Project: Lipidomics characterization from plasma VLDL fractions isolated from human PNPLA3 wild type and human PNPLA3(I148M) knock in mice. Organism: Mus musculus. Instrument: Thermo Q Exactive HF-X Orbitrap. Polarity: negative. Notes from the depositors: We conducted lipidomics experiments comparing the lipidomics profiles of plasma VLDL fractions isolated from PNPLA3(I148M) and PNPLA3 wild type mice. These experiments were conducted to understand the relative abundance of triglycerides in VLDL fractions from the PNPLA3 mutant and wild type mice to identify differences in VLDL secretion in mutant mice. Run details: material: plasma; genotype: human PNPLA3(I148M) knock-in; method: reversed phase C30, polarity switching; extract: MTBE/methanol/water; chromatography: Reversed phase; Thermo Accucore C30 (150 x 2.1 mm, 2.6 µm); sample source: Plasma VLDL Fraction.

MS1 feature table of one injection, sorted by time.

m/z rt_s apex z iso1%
585.910 838 8.5e4 - -
227.982 838 6.9e4 - -
428.102 838 6.9e4 - -
486.953 839 9.2e4 - -
249.964 840 1.5e5 - -
689.586 840 9.8e4 - -
826.563 840 6.8e4 - -
359.072 840 6.5e4 - -
772.959 841 1.0e5 - -
777.636 841 8.7e4 - -
231.110 841 7.8e4 - -
356.120 841 7.2e4 - -
357.137 841 6.8e4 - -
724.531 842 1.3e5 1 58
249.116 842 9.4e4 - -
237.076 842 9.3e4 - -
690.956 842 9.2e4 - -
202.918 842 8.8e4 - -
385.135 842 8.1e4 - -
554.939 842 7.7e4 - -
400.109 842 7.3e4 - -
744.555 843 2.0e5 - -
249.964 843 1.3e5 - -
588.836 843 1.0e5 - -
506.873 843 1.0e5 - -
372.127 843 9.9e4 - -
888.592 843 9.0e4 - -
494.853 843 6.9e4 - -
470.940 844 2.3e5 1 28
355.088 844 1.4e5 - -
534.932 844 1.2e5 - -
290.120 844 1.2e5 - -
556.872 844 1.1e5 - -
200.919 844 9.9e4 - -
634.881 844 7.0e4 - -
566.893 844 6.4e4 - -
940.554 844 2.3e5 1 58
604.852 844 2.0e5 - -
794.549 844 1.6e5 - -
201.150 844 1.4e5 - -
317.097 844 1.4e5 - -
1009.545 844 9.3e4 - -
301.115 844 9.3e4 - -
216.118 844 8.5e4 - -
821.569 844 7.2e4 - -
584.841 844 6.7e4 - -
201.144 845 2.0e5 - -
443.152 845 1.7e5 - -
887.590 845 1.3e5 - -
492.856 845 1.2e5 - -
514.922 845 1.1e5 - -
201.395 845 9.0e4 - -
616.871 845 8.8e4 - -
355.124 845 7.9e4 - -
756.946 845 7.9e4 - -
236.106 845 7.4e4 - -
548.883 845 7.3e4 - -
607.853 845 6.8e4 - -
330.112 846 2.7e5 - -
218.078 846 9.1e4 - -
934.537 846 8.9e4 1 74
1076.528 846 7.2e4 - -
808.590 847 1.1e5 - -
548.949 847 7.8e4 - -
253.089 847 6.3e4 - -
1008.542 848 1.2e5 - -
490.859 848 1.0e5 - -
231.049 848 9.2e4 - -
666.511 848 8.9e4 - -
573.892 848 8.3e4 - -
470.913 848 8.2e4 - -
273.121 848 6.4e4 - -
250.160 849 9.1e4 - -
262.990 849 8.6e4 - -
244.107 849 7.3e4 - -
294.179 849 7.2e4 - -
534.867 849 6.5e4 - -
249.002 850 2.7e5 - -
832.601 850 2.0e5 - -
294.954 850 7.6e4 - -
249.219 851 8.3e4 - -
345.983 851 7.1e4 - -
381.151 851 6.8e4 - -
827.631 851 1.6e5 1 50
249.964 853 1.7e5 - -
248.730 853 1.5e5 - -
386.130 853 1.3e5 - -
446.907 853 7.8e4 - -
208.073 854 1.0e5 - -
315.104 855 8.2e4 - -
230.098 855 6.7e4 - -
457.167 857 1.1e5 - -
280.090 857 9.2e4 - -
249.118 857 8.5e4 - -
937.605 858 1.1e5 - -
494.853 858 8.7e4 - -
294.179 858 7.7e4 - -
505.904 858 6.9e4 - -
343.174 858 6.5e4 - -
439.416 859 1.7e5 - -
801.615 859 1.1e5 - -
542.855 859 1.0e5 - -
248.828 859 9.3e4 - -
480.961 859 8.8e4 - -
794.634 859 8.8e4 - -
460.892 859 7.7e4 - -
213.899 859 7.7e4 - -
239.130 859 6.4e4 - -
516.919 859 2.8e5 - -
213.648 859 1.7e5 - -
887.568 859 1.6e5 1 51
688.959 859 1.5e5 - -
844.565 859 1.4e5 1 54
500.907 859 1.4e5 - -
425.401 859 1.2e5 - -
427.972 859 1.2e5 - -
508.895 859 1.2e5 - -
1059.562 859 1.1e5 - -
213.654 859 9.8e4 - -
590.898 859 9.5e4 - -
794.574 859 9.4e4 - -
249.214 859 9.0e4 - -
341.108 859 8.8e4 - -
213.905 859 7.4e4 - -
236.106 859 7.4e4 - -
795.567 859 7.0e4 - -
504.878 859 6.8e4 - -
990.569 860 2.4e5 1 58
550.880 860 1.7e5 - -
984.551 860 1.2e5 - -
522.910 860 1.1e5 - -
581.528 860 9.1e4 - -
313.047 860 6.9e4 - -
572.823 860 6.6e4 - -
362.942 860 6.5e4 - -
528.470 861 1.0e5 - -
472.911 861 8.2e4 - -
716.526 861 8.1e4 - -
284.943 861 6.8e4 - -
938.608 861 6.5e4 - -
858.610 862 1.0e5 - -
315.082 862 9.0e4 - -
231.110 862 8.0e4 - -
219.098 862 6.9e4 - -
852.966 862 6.6e4 - -
1058.555 863 1.1e5 - -
649.515 863 9.1e4 - -
264.934 863 6.5e4 - -
881.612 864 1.8e5 - -
540.924 864 9.8e4 - -
225.897 864 8.1e4 - -
1052.540 864 6.7e4 - -
587.907 865 6.7e4 - -
469.426 865 6.7e4 - -
384.936 866 2.8e5 - -
239.903 866 6.3e4 - -
249.006 866 2.9e5 - -
1017.839 866 2.5e5 1 70
248.945 866 2.5e5 - -
280.940 866 2.3e5 - -
249.964 866 2.1e5 - -
357.065 866 1.6e5 - -
396.892 866 1.6e5 - -
853.646 866 1.2e5 - -
1044.858 866 1.2e5 - -
485.162 866 8.2e4 - -
640.627 866 7.9e4 - -
342.054 866 7.5e4 - -
231.049 867 7.6e4 - -
1025.853 867 7.6e4 - -
844.949 868 9.9e4 - -
411.385 869 1.0e5 - -
458.895 870 1.1e5 - -
399.150 870 8.4e4 - -
701.586 870 7.3e4 - -
554.874 871 2.0e5 - -
357.153 871 8.3e4 - -
248.940 872 2.7e5 - -
249.002 872 2.6e5 - -
538.862 872 2.3e5 - -
484.955 872 1.8e5 - -
793.631 872 1.5e5 1 51
507.208 872 1.4e5 - -
331.113 872 1.0e5 - -
709.648 872 9.8e4 - -
794.952 872 6.8e4 - -
540.859 873 1.9e5 - -
224.981 873 1.3e5 - -
555.499 873 1.1e5 - -
495.479 873 9.1e4 - -
534.867 873 7.7e4 - -
325.185 873 7.5e4 - -
504.879 873 7.1e4 - -
566.892 873 7.0e4 - -
830.151 873 6.9e4 - -
552.878 873 2.6e5 - -
468.942 873 2.5e5 - -
536.864 873 2.1e5 - -
482.958 873 2.0e5 - -
1034.556 873 1.5e5 1 45
207.654 873 1.4e5 - -
770.962 873 1.3e5 - -
456.898 873 1.3e5 - -
344.091 873 1.1e5 - -
588.836 873 8.3e4 - -
981.594 873 8.2e4 - -
225.897 873 6.7e4 - -
831.029 873 6.4e4 - -
770.571 874 2.4e5 1 45
207.648 874 2.1e5 - -
527.467 874 1.4e5 - -
207.899 874 1.1e5 - -
960.551 874 1.1e5 1 65
494.853 874 9.9e4 - -
207.905 874 9.5e4 - -
584.841 874 8.6e4 - -
548.883 874 7.9e4 - -
777.637 874 7.3e4 - -
847.584 874 6.3e4 - -
820.565 875 2.0e5 1 58
913.606 875 1.3e5 1 80
294.179 875 8.4e4 - -
944.574 875 7.0e4 - -
499.436 876 1.4e5 1 50
834.606 876 1.3e5 - -
329.158 876 8.9e4 - -
248.826 876 7.7e4 - -
517.922 877 6.7e4 - -
586.838 878 1.0e5 - -
834.529 878 8.6e4 - -
471.943 878 6.9e4 - -
440.419 879 6.7e4 - -
356.978 879 6.4e4 - -
756.946 880 8.8e4 - -
248.937 881 1.3e5 - -
862.600 882 8.2e4 - -
315.103 882 7.9e4 - -
239.903 882 7.4e4 - -
301.115 882 7.3e4 - -
313.046 882 7.1e4 - -
262.990 882 6.7e4 - -
224.977 883 1.1e5 - -
638.813 883 7.5e4 - -
285.909 883 7.2e4 - -
339.905 885 1.1e5 - -
353.955 886 6.8e4 - -
346.998 887 7.6e4 - -
325.185 889 8.2e4 - -
248.830 890 1.0e5 - -
892.609 890 9.0e4 - -
400.109 890 6.3e4 - -
413.091 891 1.0e5 - -
701.586 891 8.7e4 - -
245.989 892 9.4e4 - -
342.053 892 7.6e4 - -
582.883 893 8.4e4 - -
278.111 893 7.5e4 - -
471.944 893 7.5e4 - -
719.588 893 7.4e4 - -
731.623 893 7.2e4 - -
248.937 894 1.2e5 - -
247.795 894 8.1e4 - -
840.616 894 6.6e4 - -
372.127 895 6.6e4 - -
250.160 896 8.7e4 - -
216.118 897 6.8e4 - -
858.616 897 2.7e5 1 26
818.594 897 2.3e5 1 46
362.876 897 1.7e5 - -
227.028 897 7.0e4 - -
237.076 898 7.8e4 - -
357.153 898 7.4e4 - -
249.964 899 1.5e5 - -
514.894 899 1.0e5 - -
280.090 899 1.0e5 - -
235.919 899 7.6e4 - -
880.609 900 1.7e5 1 63
1029.874 900 8.5e4 - -
358.087 900 7.5e4 - -
375.164 900 7.2e4 - -
346.998 900 6.4e4 - -
924.597 901 1.3e5 1 50
492.857 901 7.7e4 - -
602.855 903 6.3e4 - -
249.964 904 1.6e5 - -
864.614 904 1.1e5 - -
500.907 904 9.1e4 - -
472.936 905 7.5e4 - -
793.630 905 8.1e4 - -
227.028 905 6.7e4 - -
709.648 906 9.3e4 - -
372.127 906 9.0e4 - -
499.436 906 8.3e4 - -
209.154 906 6.9e4 - -
249.002 907 2.8e5 - -
457.167 907 6.4e4 - -
427.157 908 7.2e4 - -
658.820 908 6.7e4 - -
764.582 909 1.2e5 - -
238.008 909 1.1e5 - -
248.827 909 9.0e4 - -
317.966 909 7.0e4 - -
560.876 910 2.4e5 - -
350.868 910 2.0e5 - -
250.160 911 8.4e4 - -
500.907 911 7.5e4 - -
482.958 912 1.2e5 - -
329.158 912 7.6e4 - -
790.599 913 2.3e5 1 65
403.093 913 9.8e4 - -
259.936 913 9.5e4 - -
411.385 913 8.3e4 - -
216.118 913 7.2e4 - -
758.943 913 6.7e4 - -
868.609 914 1.9e5 1 61
248.928 914 7.0e4 - -
768.556 914 8.5e4 - -
616.871 914 6.9e4 - -
582.882 915 8.0e4 - -
399.960 915 6.7e4 - -
248.907 916 2.6e5 - -
249.964 916 1.6e5 1 29
224.981 917 1.4e5 - -
344.091 917 7.9e4 - -
602.854 918 7.4e4 - -
248.945 921 2.4e5 - -
230.098 921 6.5e4 - -
540.924 921 6.4e4 - -
288.936 922 8.2e4 - -
509.494 922 6.8e4 - -
249.964 923 1.4e5 - -
219.098 923 7.4e4 - -
414.125 923 7.0e4 - -
427.157 923 6.6e4 - -
249.214 923 1.0e5 - -
353.955 923 9.4e4 - -
239.903 923 6.9e4 - -
232.932 924 1.1e5 - -
358.087 924 7.8e4 - -
346.997 924 7.0e4 - -
582.881 924 6.4e4 - -
573.891 925 8.4e4 - -
534.932 925 7.3e4 - -
248.730 926 1.4e5 - -
238.008 926 1.0e5 - -
690.955 927 6.9e4 - -
840.614 928 1.4e5 - -
300.081 928 8.4e4 - -
709.648 929 1.1e5 - -
562.874 929 9.3e4 - -
882.624 930 1.2e5 - -
315.082 930 7.6e4 - -
278.111 930 7.3e4 - -
399.960 930 7.0e4 - -
249.964 931 1.8e5 - -
701.585 931 8.0e4 - -
248.937 932 1.5e5 - -
840.946 932 7.3e4 - -
743.596 932 6.4e4 - -
248.830 933 1.0e5 - -
458.895 933 7.4e4 - -
228.905 933 1.8e5 - -
342.053 934 6.6e4 - -
249.015 935 1.1e5 - -
249.121 935 8.8e4 - -
640.810 935 6.9e4 - -
576.883 935 6.4e4 - -
249.006 936 2.8e5 - -
552.943 937 9.1e4 - -
616.870 938 8.0e4 - -
357.153 939 9.1e4 - -
239.903 939 8.5e4 - -
602.853 939 6.9e4 - -
207.931 940 1.8e5 - -
236.930 940 1.7e5 - -
225.897 940 1.5e5 - -
250.964 940 7.4e4 - -
209.154 940 6.9e4 - -
248.827 941 1.0e5 - -
245.989 941 8.5e4 - -
414.125 941 8.1e4 - -
726.546 942 1.9e5 - -
250.160 942 7.6e4 - -
212.965 942 6.7e4 - -
247.795 942 6.6e4 - -
817.618 942 6.4e4 - -
610.843 942 8.2e4 - -
353.955 942 7.9e4 - -
804.633 944 2.2e5 - -
288.936 944 9.3e4 - -
315.082 944 6.5e4 - -
816.614 945 1.6e5 - -
743.597 945 8.7e4 - -
514.921 945 7.3e4 - -
685.590 946 1.5e5 - -
329.159 946 7.6e4 - -
249.009 947 2.3e5 - -
224.978 947 1.3e5 - -
778.577 947 1.2e5 - -
770.962 947 9.1e4 - -
